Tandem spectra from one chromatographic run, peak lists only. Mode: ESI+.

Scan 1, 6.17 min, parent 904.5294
strong (>30%): 627.5357 904.5327
medium (5-30%): 341.3019 806.5772 887.5698
weak (<5%): 184.0805 550.3290 627.4880 627.5015 648.3065

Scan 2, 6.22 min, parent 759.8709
strong (>30%): 184.0724 185.0749
medium (5-30%): 125.0000 757.1529
weak (<5%): 86.0972 184.9610 497.3439

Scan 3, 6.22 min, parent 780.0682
strong (>30%): 184.0731 758.5656 759.5718 760.5746
medium (5-30%): 185.0762 597.4873 721.4794

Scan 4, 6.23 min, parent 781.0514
strong (>30%): 184.0737 597.4832 721.4854 758.5740 759.5782 760.5760
medium (5-30%): 146.9820 185.0767 575.5042 598.4864 722.4792 761.5757 761.6111 762.5943

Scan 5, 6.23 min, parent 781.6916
strong (>30%): 184.0737
medium (5-30%): 598.4883 721.4720 722.4839 758.5696
weak (<5%): 146.9804 576.5029 597.4767

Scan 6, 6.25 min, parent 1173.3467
strong (>30%): 758.5581 758.5899 780.5552 782.5727 804.5607 805.5661 830.5627
medium (5-30%): 184.0726 783.5511 783.5760 805.5119 806.5682 808.5929 1173.3610

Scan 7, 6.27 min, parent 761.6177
strong (>30%): 184.0729 185.0760 186.0774
medium (5-30%): 187.0802 759.1496
weak (<5%): 124.9997

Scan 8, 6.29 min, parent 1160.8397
strong (>30%): 758.5718 780.5522 781.5512 782.5685 804.5532 1160.8387
medium (5-30%): 184.0720 759.5733 783.5687 805.5569 808.5887
weak (<5%): 502.3053 597.4827 745.4756

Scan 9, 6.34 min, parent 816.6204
strong (>30%): 758.5701
medium (5-30%): 184.0734

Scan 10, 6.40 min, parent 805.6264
strong (>30%): 184.0741 747.5730 784.5864 785.5869
medium (5-30%): 622.4889 746.4833
weak (<5%): 621.4979 746.5846

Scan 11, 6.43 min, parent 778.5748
strong (>30%): 778.5696
medium (5-30%): 184.0727 637.5166
weak (<5%): 606.5591 720.6024

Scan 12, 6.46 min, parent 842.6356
strong (>30%): 784.5853
medium (5-30%): 184.0731 842.6385

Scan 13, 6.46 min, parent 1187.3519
strong (>30%): 784.5825 806.5626 1187.3585
medium (5-30%): 184.0725 747.4791 785.5864 807.5562
weak (<5%): 772.5759 772.6109 782.5782 807.5882 808.5746

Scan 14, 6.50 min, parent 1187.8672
strong (>30%): 1187.8573
medium (5-30%): 184.0722 766.5482 767.5797 784.5768 784.6092 785.5815 806.5690 807.5535 807.5793 808.5686 808.6002 809.6104
weak (<5%): 766.6013

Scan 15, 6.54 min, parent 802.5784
strong (>30%): 184.0738 744.5815
medium (5-30%): 185.0742 219.1743 743.5877
weak (<5%): 794.5632 796.6020

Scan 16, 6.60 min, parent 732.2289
strong (>30%): 184.0730
medium (5-30%): 185.0757
weak (<5%): 714.5968

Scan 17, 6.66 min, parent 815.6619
strong (>30%): 815.6525
medium (5-30%): 184.0730 451.3243 757.6212
weak (<5%): 124.9978 185.0726 186.0773 465.3629 756.4930 797.6522 797.6835

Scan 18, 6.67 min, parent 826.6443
strong (>30%): 768.5886 826.6466
medium (5-30%): 184.0747
weak (<5%): 725.5440 766.5914 808.6528

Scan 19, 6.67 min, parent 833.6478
strong (>30%): 833.6431
medium (5-30%): 184.0736 760.5793 774.5110
weak (<5%): 628.5270 628.5668 649.5140 650.4983 650.5234 650.5463 831.9445

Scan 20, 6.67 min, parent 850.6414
strong (>30%): 792.5858
medium (5-30%): 184.0747 762.5869 763.6016 818.6290
weak (<5%): 184.0663 761.5707 761.6213 763.5823 792.6522

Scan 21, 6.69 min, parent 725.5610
strong (>30%): 361.2737 362.2773 364.2611 365.2651 584.5116
medium (5-30%): 203.1792 484.2820 485.2861 707.5188
weak (<5%): 266.2846 267.2871 279.2682 280.2719 583.5074

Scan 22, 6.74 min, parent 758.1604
strong (>30%): 184.0737
medium (5-30%): 185.0765

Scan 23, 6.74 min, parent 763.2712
strong (>30%): 184.0738 185.0766
medium (5-30%): 186.0780
weak (<5%): 125.0001

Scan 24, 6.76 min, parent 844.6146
strong (>30%): 786.6005 844.6227
medium (5-30%): 184.0742
weak (<5%): 761.5811 835.6030 836.6093

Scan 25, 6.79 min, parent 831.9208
strong (>30%): 184.0730 649.5176 772.5620 773.5057 810.5986 811.6074
medium (5-30%): 185.0756 627.5334 648.5663 812.6014
weak (<5%): 773.5864 786.5995

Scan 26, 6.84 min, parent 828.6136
strong (>30%): 828.6069
medium (5-30%): 184.0730 770.5944
weak (<5%): 125.0014 185.0768 810.5852 810.6432

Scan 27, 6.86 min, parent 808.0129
strong (>30%): 184.0734 786.6013 787.6046 788.6066
medium (5-30%): 185.0768 625.5167 749.5107

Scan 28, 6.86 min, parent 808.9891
strong (>30%): 184.0731
medium (5-30%): 625.5140 749.5040
weak (<5%): 603.5342 626.5153 750.5117 787.6041 788.6021 791.6369

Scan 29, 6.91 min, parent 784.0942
strong (>30%): 184.0735
medium (5-30%): 185.0766

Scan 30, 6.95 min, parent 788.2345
strong (>30%): 184.0730
medium (5-30%): 185.0760 186.0773
weak (<5%): 124.9995 786.0910

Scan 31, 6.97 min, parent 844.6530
strong (>30%): 786.5988
medium (5-30%): 184.0730 844.6470

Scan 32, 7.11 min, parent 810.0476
strong (>30%): 184.0733

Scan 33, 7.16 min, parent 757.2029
strong (>30%): 184.0732
medium (5-30%): 615.5807 616.5626 616.5967 698.5077
weak (<5%): 185.0785 614.5559 633.5129

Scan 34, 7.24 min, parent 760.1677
strong (>30%): 184.0734
medium (5-30%): 185.0759

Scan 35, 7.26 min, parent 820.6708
strong (>30%): 184.0733 762.5991
medium (5-30%): 807.6357
weak (<5%): 761.5377

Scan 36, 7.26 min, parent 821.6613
strong (>30%): 184.0730 763.6015
medium (5-30%): 185.0755 579.5336 720.5505 762.5955
weak (<5%): 808.6340

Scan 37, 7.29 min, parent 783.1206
strong (>30%): 184.0726
medium (5-30%): 185.0766 641.5663 723.5563
weak (<5%): 125.0016 724.5665

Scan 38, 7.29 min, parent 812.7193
strong (>30%): 184.0725 185.0751
medium (5-30%): 125.0000 794.6589 810.0767
weak (<5%): 86.0977 184.9617

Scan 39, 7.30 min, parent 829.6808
strong (>30%): 829.6777
medium (5-30%): 184.0729
weak (<5%): 385.2745 386.2752 444.3290 445.3268 688.5524 688.6043 728.5459 728.5779 771.6149 793.6232

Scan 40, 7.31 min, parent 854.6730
strong (>30%): 796.6180
medium (5-30%): 184.0732 854.6735

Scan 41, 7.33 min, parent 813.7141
strong (>30%): 184.0731 185.0763
medium (5-30%): 186.0777 795.6629
weak (<5%): 124.9998 811.0749

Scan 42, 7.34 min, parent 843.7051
strong (>30%): 785.6523 843.6953
medium (5-30%): 184.0734

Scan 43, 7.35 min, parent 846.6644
strong (>30%): 788.6134
medium (5-30%): 184.0735

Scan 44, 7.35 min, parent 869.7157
strong (>30%): 811.6644
medium (5-30%): 184.0730 869.7181
weak (<5%): 811.5855

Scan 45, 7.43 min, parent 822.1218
strong (>30%): 184.0728 638.5840 762.5782 763.5829
medium (5-30%): 639.5891
weak (<5%): 764.6066

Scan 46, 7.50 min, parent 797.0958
strong (>30%): 184.0728 613.5705 737.5627
medium (5-30%): 612.5735 614.5828 736.5587 738.5698
weak (<5%): 185.0770 655.5734 656.5689 773.6463 794.0951

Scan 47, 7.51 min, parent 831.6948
strong (>30%): 773.6513 831.6895
medium (5-30%): 184.0730
weak (<5%): 185.0755

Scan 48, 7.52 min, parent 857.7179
strong (>30%): 799.6627
medium (5-30%): 184.0723

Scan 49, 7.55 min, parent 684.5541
strong (>30%): 667.4693 684.5620
medium (5-30%): 339.2893 498.2739 551.3158 611.4044 666.4623 667.5341
weak (<5%): 497.2735 555.3416 610.3909 611.3768 649.5024 649.5278

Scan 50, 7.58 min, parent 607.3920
strong (>30%): 495.2641 551.3256 607.3851
medium (5-30%): 439.2014
weak (<5%): 280.1230 327.0763 383.1280 383.1476

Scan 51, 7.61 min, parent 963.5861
strong (>30%): 685.4340 963.5767
medium (5-30%): 928.7216 946.7217
weak (<5%): 301.1420 604.6055

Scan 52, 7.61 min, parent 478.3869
strong (>30%): 88.1136 478.3844
medium (5-30%): 419.3102

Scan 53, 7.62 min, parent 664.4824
strong (>30%): 496.2712 552.3323 608.3958
medium (5-30%): 439.2053 440.2070 495.2653 551.3240 607.3922
weak (<5%): 383.1422 384.1490

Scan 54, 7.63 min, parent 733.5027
strong (>30%): 733.5104
medium (5-30%): 71.0628 184.0709
weak (<5%): 185.0759

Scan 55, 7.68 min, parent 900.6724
strong (>30%): 813.6840 900.6802
medium (5-30%): 184.0725
weak (<5%): 787.6658 815.7023 829.6935 842.6617

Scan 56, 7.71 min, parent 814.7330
strong (>30%): 184.0726 185.0752
medium (5-30%): 124.9996 796.6742 812.0845

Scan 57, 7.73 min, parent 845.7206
strong (>30%): 787.6676
medium (5-30%): 184.0731 845.7200

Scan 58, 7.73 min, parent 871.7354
strong (>30%): 813.6830
medium (5-30%): 184.0725 871.7357

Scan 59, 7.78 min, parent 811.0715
strong (>30%): 184.0732 627.5831 751.5802
medium (5-30%): 626.5847 628.5914 750.5765 752.5833

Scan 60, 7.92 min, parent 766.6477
strong (>30%): 766.6529
medium (5-30%): 264.2687 586.5923
weak (<5%): 184.0736 236.2398 250.2513 252.2686 282.2755 588.5977 604.5967 625.5236 707.4917

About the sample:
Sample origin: Homo sapiens
Sample: material: plasma; neuropathy: present; clinical group: normoglycemic; method: reversed-phase LC-MS positive mode QTOF
Study: Metabolomics Workbench ST000743 - GNPS - Metabolomics of bariatric weight loss
MassIVE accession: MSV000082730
